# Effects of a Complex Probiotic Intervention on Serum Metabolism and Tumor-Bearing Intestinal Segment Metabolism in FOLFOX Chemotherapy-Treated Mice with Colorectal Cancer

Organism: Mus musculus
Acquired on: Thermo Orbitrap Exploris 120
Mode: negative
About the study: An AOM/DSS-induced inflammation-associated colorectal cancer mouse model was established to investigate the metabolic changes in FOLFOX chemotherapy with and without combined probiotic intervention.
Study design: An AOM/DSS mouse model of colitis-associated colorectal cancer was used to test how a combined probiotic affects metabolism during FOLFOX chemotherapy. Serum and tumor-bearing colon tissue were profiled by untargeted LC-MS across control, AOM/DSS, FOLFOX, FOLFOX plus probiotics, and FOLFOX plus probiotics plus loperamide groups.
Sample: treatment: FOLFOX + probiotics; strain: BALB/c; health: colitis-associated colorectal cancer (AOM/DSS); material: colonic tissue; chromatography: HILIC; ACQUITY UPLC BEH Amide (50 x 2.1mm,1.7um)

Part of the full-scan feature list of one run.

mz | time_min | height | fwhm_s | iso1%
345.140 | 3.27 | 2.2e5 | 2 | -
151.026 | 3.27 | 1.5e5 | 8 | -
209.045 | 3.27 | 1.5e5 | 12 | -
254.015 | 3.28 | 1.4e6 | 3 | -
190.015 | 3.28 | 1.3e6 | 3 | -
130.050 | 3.28 | 1.2e6 | 3 | -
262.954 | 3.28 | 7.9e5 | 3 | -
216.098 | 3.28 | 7.7e5 | 3 | -
360.988 | 3.28 | 4.9e5 | 3 | -
236.004 | 3.28 | 4.6e5 | 6 | -
165.019 | 3.28 | 3.7e5 | 9 | -
378.103 | 3.28 | 3.6e5 | 3 | -
278.986 | 3.28 | 2.2e5 | 3 | -
194.905 | 3.28 | 1.7e5 | 2 | -
253.030 | 3.28 | 1.5e5 | 3 | -
161.056 | 3.30 | 9.3e5 | 3 | -
590.966 | 3.30 | 5.6e5 | 3 | -
88.043 | 3.30 | 3.2e5 | 5 | -
572.113 | 3.30 | 2.9e5 | 3 | -
524.994 | 3.30 | 2.5e5 | 9 | -
604.018 | 3.31 | 9.9e5 | 2 | -
374.041 | 3.31 | 8.5e5 | 2 | -
456.043 | 3.31 | 8.0e5 | 2 | -
686.021 | 3.31 | 7.9e5 | 3 | -
538.046 | 3.31 | 6.7e5 | 2 | -
522.015 | 3.31 | 6.6e5 | 2 | -
199.069 | 3.31 | 6.1e5 | 3 | -
440.012 | 3.31 | 5.2e5 | 2 | -
672.968 | 3.31 | 3.3e5 | 14 | -
292.038 | 3.31 | 3.3e5 | 3 | -
244.129 | 3.31 | 1.5e5 | 3 | -
252.045 | 3.32 | 1.5e6 | 3 | -
498.054 | 3.32 | 1.3e6 | 3 | -
821.000 | 3.32 | 1.1e6 | 5 | 19
586.972 | 3.32 | 9.8e5 | 11 | -
762.958 | 3.32 | 9.6e5 | 11 | 20
696.987 | 3.32 | 8.8e5 | 11 | 49
627.974 | 3.32 | 8.7e5 | 7 | -
615.991 | 3.32 | 7.4e5 | 6 | -
668.975 | 3.32 | 7.0e5 | 6 | 49
